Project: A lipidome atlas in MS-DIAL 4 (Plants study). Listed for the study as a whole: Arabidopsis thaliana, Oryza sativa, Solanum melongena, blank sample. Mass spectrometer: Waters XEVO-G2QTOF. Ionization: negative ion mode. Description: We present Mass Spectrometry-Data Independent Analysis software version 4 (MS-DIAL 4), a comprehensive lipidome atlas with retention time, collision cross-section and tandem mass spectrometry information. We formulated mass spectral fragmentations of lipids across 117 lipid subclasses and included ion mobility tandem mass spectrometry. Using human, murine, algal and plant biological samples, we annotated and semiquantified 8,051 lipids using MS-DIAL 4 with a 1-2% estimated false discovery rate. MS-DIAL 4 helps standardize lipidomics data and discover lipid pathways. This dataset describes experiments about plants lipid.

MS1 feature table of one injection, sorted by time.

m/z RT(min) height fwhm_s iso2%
485.3006 12.49 3.0e2 2 -
255.8254 12.49 2.2e2 1 -
231.9332 12.49 4.4e2 4 -
110.0346 12.50 3.4e2 3 -
197.8074 12.50 2.2e2 5 -
432.6222 12.50 3.8e2 2 -
148.0493 12.50 2.3e2 2 -
101.9313 12.51 2.4e2 2 -
255.8195 12.51 2.4e2 2 -
377.2780 12.52 2.4e2 3 -
322.7193 12.52 3.4e2 5 -
671.4758 12.52 2.8e2 4 -
245.9524 12.52 2.4e2 2 -
315.8359 12.53 4.0e2 2 -
130.9933 12.53 2.6e2 2 -
137.0078 12.54 2.3e2 5 -
201.9581 12.55 3.1e2 2 -
111.0179 12.55 2.3e2 2 -
245.9477 12.55 4.0e2 4 -
243.9503 12.55 2.6e2 2 -
160.8907 12.56 3.1e2 2 -
255.8226 12.56 2.3e2 3 -
144.8824 12.56 5.1e2 5 -
127.0526 12.56 3.3e2 3 -
159.9785 12.57 3.3e2 4 -
401.9186 12.57 2.2e2 2 -
695.4694 12.58 3.6e2 2 -
144.9267 12.60 2.7e2 2 -
257.8203 12.60 3.4e2 3 -
197.8056 12.60 2.3e2 3 -
255.8191 12.61 4.0e2 2 -
139.0091 12.61 2.2e2 2 -
125.0350 12.62 2.8e2 3 -
158.8949 12.62 2.4e2 3 -
123.0561 12.63 4.0e2 2 -
322.7216 12.63 2.7e2 4 -
243.9584 12.63 2.4e2 1 -
142.8813 12.63 4.5e2 3 -
110.0382 12.63 3.0e2 1 -
245.9487 12.63 2.9e2 2 -
257.8163 12.65 2.6e2 1 -
110.0356 12.65 3.0e2 2 -
243.9557 12.67 3.2e2 2 -
156.8951 12.67 2.6e2 2 -
320.7122 12.67 2.3e2 2 -
134.0376 12.68 2.9e2 6 -
377.2737 12.68 2.2e2 2 -
159.9786 12.68 4.2e2 4 -
669.4507 12.68 4.2e2 1 -
693.4488 12.69 2.8e2 1 -
257.8172 12.69 2.7e2 2 -
124.0513 12.69 5.0e2 7 -
127.0480 12.69 3.8e2 2 -
146.9685 12.70 6.0e2 4 -
130.9917 12.70 2.7e2 7 -
101.9306 12.71 3.4e2 3 -
182.8377 12.71 2.2e2 3 -
102.9329 12.71 3.0e2 3 -
357.8764 12.71 2.4e2 2 -
226.9006 12.72 3.2e2 2 -
144.9267 12.72 2.9e2 1 -
324.7189 12.72 2.5e2 2 -
148.0513 12.72 2.3e2 4 -
112.9840 12.72 2.8e2 3 -
216.9059 12.72 2.7e2 2 -
249.9781 12.73 2.2e2 1 -
144.8821 12.73 5.3e2 8 -
127.0525 12.74 2.5e2 2 -
125.0362 12.74 2.3e2 2 -
130.0402 12.74 2.2e2 2 -
695.4714 12.75 3.3e2 3 -
106.0419 12.75 4.0e2 7 -
110.0334 12.76 4.0e2 2 -
164.8378 12.76 2.7e2 1 -
192.9276 12.76 2.3e2 2 -
255.8217 12.76 2.9e2 4 -
671.4637 12.76 2.6e2 2 -
219.8457 12.76 2.8e2 6 -
669.4484 12.77 4.7e2 2 -
124.0499 12.77 4.0e2 2 -
142.8815 12.77 4.4e2 4 -
315.8329 12.77 2.3e2 2 -
243.9533 12.78 3.4e2 4 -
112.9871 12.78 2.9e2 5 -
671.4687 12.78 2.4e2 1 -
125.0377 12.78 2.2e2 1 -
224.8984 12.79 3.2e2 1 -
144.9199 12.79 3.2e2 2 -
123.0593 12.79 2.8e2 3 -
112.9983 12.79 2.9e2 4 -
127.0526 12.79 2.8e2 5 -
243.9005 12.79 2.8e2 2 -
318.7210 12.79 2.2e2 2 -
161.8906 12.80 5.1e2 2 -
226.9000 12.81 3.1e2 5 -
159.9786 12.81 4.5e2 3 -
134.0324 12.81 2.6e2 4 -
150.0667 12.81 2.4e2 3 -
130.9934 12.82 3.8e2 2 -
137.0083 12.82 2.7e2 2 -
146.9209 12.82 4.7e2 2 -
134.0389 12.82 2.7e2 1 -
142.8828 12.82 5.0e2 2 -
696.4706 12.82 3.3e2 1 -
102.9326 12.84 2.9e2 3 -
243.9535 12.84 3.0e2 1 -
695.4719 12.85 4.3e2 2 -
324.7148 12.85 2.5e2 6 -
110.0373 12.85 3.0e2 4 -
245.9463 12.85 2.2e2 1 -
124.0503 12.85 5.5e2 4 -
148.0516 12.85 3.0e2 5 -
112.9841 12.85 2.4e2 2 -
136.0512 12.86 3.0e2 3 -
123.0545 12.86 2.7e2 8 -
144.9227 12.86 3.6e2 5 -
219.8487 12.86 2.6e2 5 -
137.0321 12.86 2.2e2 2 -
102.9344 12.87 3.1e2 2 -
162.8951 12.87 2.4e2 3 -
671.4622 12.88 3.2e2 3 -
696.4634 12.88 2.6e2 2 -
101.9344 12.88 2.3e2 3 -
320.7191 12.88 3.8e2 7 -
125.0366 12.88 2.4e2 5 -
187.9478 12.88 4.5e2 1 -
139.0544 12.88 2.3e2 1 -
695.4615 12.89 2.5e2 3 -
245.9473 12.89 2.4e2 1 -
120.0575 12.89 2.7e2 5 -
168.0027 12.90 2.3e2 2 -
322.7126 12.91 5.0e2 4 -
122.0369 12.91 2.3e2 6 -
671.4649 12.92 3.5e2 6 -
102.9317 12.92 3.4e2 2 -
693.4556 12.92 2.5e2 2 -
182.8377 12.93 2.8e2 8 -
187.9421 12.94 6.4e2 3 -
221.8411 12.94 5.4e2 2 -
219.8470 12.94 4.8e2 8 -
112.9986 12.94 2.5e2 3 -
263.8905 12.95 3.3e2 3 -
112.9938 12.95 2.4e2 4 -
279.8553 12.95 2.3e2 3 -
134.0358 12.97 3.4e2 3 -
357.8776 12.97 3.0e2 6 -
127.0508 12.98 5.5e2 2 -
160.8414 12.98 5.2e2 4 -
695.4687 12.98 3.2e2 5 -
123.0570 12.98 2.8e2 3 -
107.0258 12.98 2.4e2 2 -
129.9751 12.98 3.0e2 2 -
187.9440 12.98 3.0e2 2 -
324.7180 12.98 2.3e2 2 -
130.9669 12.99 2.4e2 2 -
791.5094 13.00 2.2e2 4 -
146.9226 13.01 3.6e2 2 -
124.0504 13.01 3.6e2 4 -
231.9273 13.01 3.0e2 2 -
256.9576 13.01 2.6e2 1 -
125.8720 13.01 2.6e2 2 -
125.0371 13.01 2.3e2 3 -
162.8410 13.02 3.2e2 3 -
144.9229 13.02 2.7e2 3 -
106.0407 13.04 4.6e2 5 -
144.8802 13.04 3.6e2 12 -
188.9705 13.05 4.1e2 2 -
120.0542 13.05 3.3e2 2 -
180.9029 13.05 2.4e2 2 -
134.0329 13.05 2.3e2 4 -
146.9401 13.06 2.2e2 2 -
294.8838 13.06 2.6e2 1 -
221.8435 13.07 4.8e2 6 -
256.9578 13.07 2.7e2 1 -
228.9592 13.07 2.2e2 2 -
226.8948 13.07 3.2e2 1 -
130.9631 13.07 2.7e2 2 -
320.7176 13.08 4.1e2 6 -
136.0511 13.08 2.7e2 9 -
164.8406 13.08 2.7e2 6 -
122.0342 13.08 2.4e2 2 -
341.0477 13.08 5.7e2 2 -
110.0396 13.09 2.2e2 3 -
180.9238 13.10 2.5e2 6 -
178.9800 13.10 2.3e2 2 -
188.9717 13.10 3.6e2 2 -
142.8814 13.10 3.0e2 5 -
110.0349 13.10 3.0e2 3 -
206.9713 13.10 2.9e2 3 -
123.0561 13.11 3.7e2 7 -
162.8386 13.12 5.0e2 3 -
271.9232 13.12 2.9e2 4 -
146.9606 13.12 4.0e2 2 -
150.0678 13.13 2.7e2 5 -
126.8828 13.14 2.4e2 2 -
178.9777 13.14 2.3e2 2 -
219.8475 13.15 6.6e2 8 -
304.9158 13.15 3.4e2 4 -
137.0099 13.15 2.3e2 2 -
221.8443 13.15 4.6e2 2 -
229.8728 13.16 2.9e2 3 -
124.0519 13.16 3.4e2 7 -
144.8830 13.17 3.1e2 3 -
341.0496 13.17 2.4e2 4 -
110.0393 13.18 3.3e2 3 -
127.0498 13.18 2.2e2 1 -
142.8823 13.19 2.4e2 2 -
182.9211 13.19 2.6e2 2 -
320.7175 13.20 4.2e2 6 -
106.0410 13.20 3.4e2 1 -
256.9574 13.21 4.9e2 1 -
141.8683 13.21 2.3e2 3 -
180.9230 13.22 3.4e2 2 -
182.8362 13.22 3.1e2 5 -
144.8847 13.22 3.7e2 3 -
261.8958 13.22 3.3e2 5 -
148.0501 13.22 2.4e2 3 -
322.7142 13.23 4.4e2 3 -
125.8711 13.23 2.7e2 2 -
160.8399 13.23 6.0e2 2 -
170.8775 13.23 3.2e2 2 -
255.8238 13.23 2.5e2 7 -
122.0336 13.23 2.5e2 3 -
341.0498 13.23 2.3e2 2 -
162.8383 13.24 6.0e2 13 -
100.9319 13.24 3.4e2 1 -
320.8867 13.24 2.3e2 2 -
178.9767 13.24 3.6e2 3 -
106.0392 13.25 4.1e2 3 -
110.0402 13.26 2.5e2 2 -
112.9832 13.26 3.9e2 1 -
221.8423 13.26 3.6e2 1 -
305.9356 13.27 2.7e2 2 -
226.8996 13.27 2.4e2 1 -
145.9315 13.27 2.4e2 5 -
146.9647 13.27 4.4e2 4 -
229.8784 13.28 4.4e2 2 -
261.8934 13.28 3.6e2 5 -
102.9482 13.28 2.7e2 3 -
322.7193 13.29 3.2e2 4 -
134.0383 13.30 3.7e2 3 -
320.7147 13.30 3.0e2 2 -
189.8585 13.30 4.2e2 8 -
341.0520 13.30 2.5e2 3 -
120.0538 13.30 2.4e2 2 -
136.0517 13.30 2.4e2 2 -
110.0409 13.31 2.5e2 2 -
126.8822 13.31 2.2e2 4 -
249.9813 13.32 2.4e2 2 -
123.0610 13.32 2.5e2 2 -
207.8376 13.32 2.2e2 1 -
146.9425 13.33 4.1e2 2 -
123.0561 13.33 2.7e2 7 -
137.0091 13.33 2.9e2 2 -
322.7121 13.34 3.5e2 3 -
399.9319 13.34 2.8e2 2 -
134.8640 13.35 4.0e2 7 -
146.9692 13.35 4.0e2 1 -
180.9224 13.35 3.9e2 6 -
158.9782 13.35 3.1e2 3 -
320.7159 13.35 4.8e2 2 -
341.0546 13.36 4.0e2 3 -
190.9268 13.36 3.8e2 2 -
134.0351 13.36 3.0e2 3 -
182.8383 13.36 2.4e2 2 -
136.0492 13.36 2.7e2 2 -
229.8711 13.36 2.3e2 2 -
178.9781 13.37 5.2e2 6 -
164.8363 13.37 2.4e2 2 -
261.8874 13.38 3.9e2 2 -
100.9366 13.38 3.1e2 1 -
142.8847 13.38 3.1e2 3 -
189.8588 13.38 4.1e2 2 -
187.9455 13.38 3.1e2 2 -
146.9374 13.38 5.8e2 3 -
257.8187 13.38 2.3e2 2 -
255.8240 13.39 3.2e2 3 -
124.0497 13.40 3.7e2 2 -
228.9640 13.40 2.5e2 2 -
322.7139 13.41 4.3e2 2 -
341.0511 13.41 4.8e2 5 -
229.8713 13.41 3.3e2 2 -
132.8668 13.42 3.7e2 7 -
303.9411 13.42 3.2e2 4 -
137.0082 13.42 3.9e2 2 -
299.0029 13.42 3.3e2 7 -
100.9376 13.42 2.7e2 2 -
150.0675 13.43 2.9e2 3 -
102.9468 13.43 2.3e2 2 -
322.7175 13.43 3.6e2 10 -
182.9219 13.43 3.3e2 2 -
110.0431 13.43 2.6e2 3 -
219.8492 13.44 6.8e2 4 -
124.0504 13.44 2.9e2 4 -
148.0518 13.45 2.6e2 1 -
229.8772 13.45 2.6e2 2 -
263.8915 13.45 2.3e2 3 -
256.9570 13.45 6.2e2 3 -
178.9810 13.45 5.0e2 3 -
141.8685 13.45 4.1e2 2 -
134.0368 13.46 3.0e2 2 -
164.8352 13.46 2.6e2 3 -
174.9576 13.46 4.2e2 4 -
341.0555 13.46 3.6e2 1 -
215.8724 13.46 2.7e2 2 -
205.8415 13.46 2.2e2 5 -
100.9336 13.47 2.8e2 3 -
178.9771 13.47 5.1e2 3 -
214.8809 13.47 3.6e2 3 -
231.8677 13.48 3.7e2 2 -
255.8241 13.48 3.1e2 4 -
142.8802 13.49 3.8e2 2 -
146.9663 13.49 3.6e2 2 -
106.0400 13.49 3.0e2 3 -
182.8353 13.49 2.2e2 2 -
178.9812 13.49 4.9e2 3 -
226.9004 13.50 3.0e2 3 -
180.9730 13.50 2.9e2 1 -
136.0537 13.50 2.2e2 4 -
182.9247 13.51 3.1e2 3 -
303.9410 13.51 2.6e2 4 -
190.9286 13.51 3.1e2 5 -
257.8145 13.52 2.8e2 4 -
189.8568 13.53 6.7e2 4 -
182.9204 13.53 4.3e2 3 -
174.9561 13.53 4.2e2 2 -
168.8878 13.53 2.3e2 3 -
100.9328 13.53 2.2e2 3 -
210.9468 13.54 4.3e2 2 -
320.7189 13.54 3.6e2 11 -
162.8391 13.55 6.6e2 5 -
261.8929 13.55 3.4e2 3 -
189.8609 13.55 5.2e2 5 -
322.7224 13.56 3.8e2 2 -
132.8683 13.56 3.2e2 5 -
146.9652 13.56 3.6e2 1 -
134.8668 13.56 2.6e2 3 -
148.0502 13.57 2.5e2 5 -
221.8418 13.57 5.9e2 6 -
261.8971 13.57 3.3e2 2 -
174.9599 13.58 3.1e2 2 -
125.0380 13.58 2.8e2 1 -
189.8558 13.58 3.9e2 2 -
322.7125 13.59 4.4e2 3 -
214.8798 13.59 3.8e2 3 -
125.8741 13.59 3.2e2 3 -
182.8378 13.59 2.9e2 7 -
215.8688 13.60 5.8e2 2 -
189.8593 13.60 4.4e2 2 -
303.9463 13.60 2.7e2 4 -
146.9675 13.60 3.1e2 3 -
231.9285 13.60 3.1e2 2 -
221.8421 13.61 4.3e2 2 -
180.9238 13.61 5.2e2 12 -
144.8818 13.61 3.0e2 2 -
136.0503 13.62 2.5e2 2 -
123.0522 13.62 2.2e2 2 -
190.9282 13.62 2.2e2 2 -
231.9393 13.62 2.8e2 2 -
322.7172 13.63 3.7e2 3 -
162.8367 13.63 4.1e2 2 -
226.9011 13.63 2.8e2 2 -
146.9390 13.64 5.2e2 4 -
215.8634 13.64 2.4e2 2 -
257.8198 13.65 3.6e2 3 -
134.8652 13.65 2.9e2 4 -
144.8834 13.66 3.0e2 3 -
164.8375 13.66 2.6e2 3 -
195.8148 13.66 4.6e2 2 -
324.7184 13.66 2.4e2 6 -
341.0504 13.67 4.5e2 3 -
145.9329 13.67 2.4e2 2 -
136.0530 13.67 3.0e2 3 -
228.9630 13.67 2.8e2 3 -
231.9330 13.68 3.4e2 3 -
142.8825 13.68 2.5e2 4 -
215.8702 13.68 2.4e2 2 -
124.0501 13.68 3.9e2 2 -
146.9640 13.68 3.5e2 2 -
144.8788 13.68 2.6e2 1 -
127.8695 13.68 2.5e2 3 -
124.0541 13.69 3.3e2 4 -
127.0528 13.69 2.9e2 2 -
134.0371 13.69 2.8e2 2 -
320.7177 13.69 4.9e2 6 -
255.8214 13.69 3.7e2 4 -
182.8409 13.70 3.0e2 1 -
106.0396 13.70 2.2e2 2 -
190.9289 13.70 3.0e2 2 -
297.8715 13.70 2.2e2 3 -
180.9204 13.71 3.7e2 1 -
178.9786 13.71 6.9e2 15 -
182.8379 13.72 3.8e2 2 -
322.7158 13.72 3.8e2 3 -
158.9759 13.72 3.4e2 2 -
214.8788 13.72 3.6e2 3 -
313.0580 13.73 2.9e2 4 -
231.9299 13.73 2.2e2 5 -
221.8481 13.73 3.6e2 2 -
132.8690 13.73 2.4e2 4 -
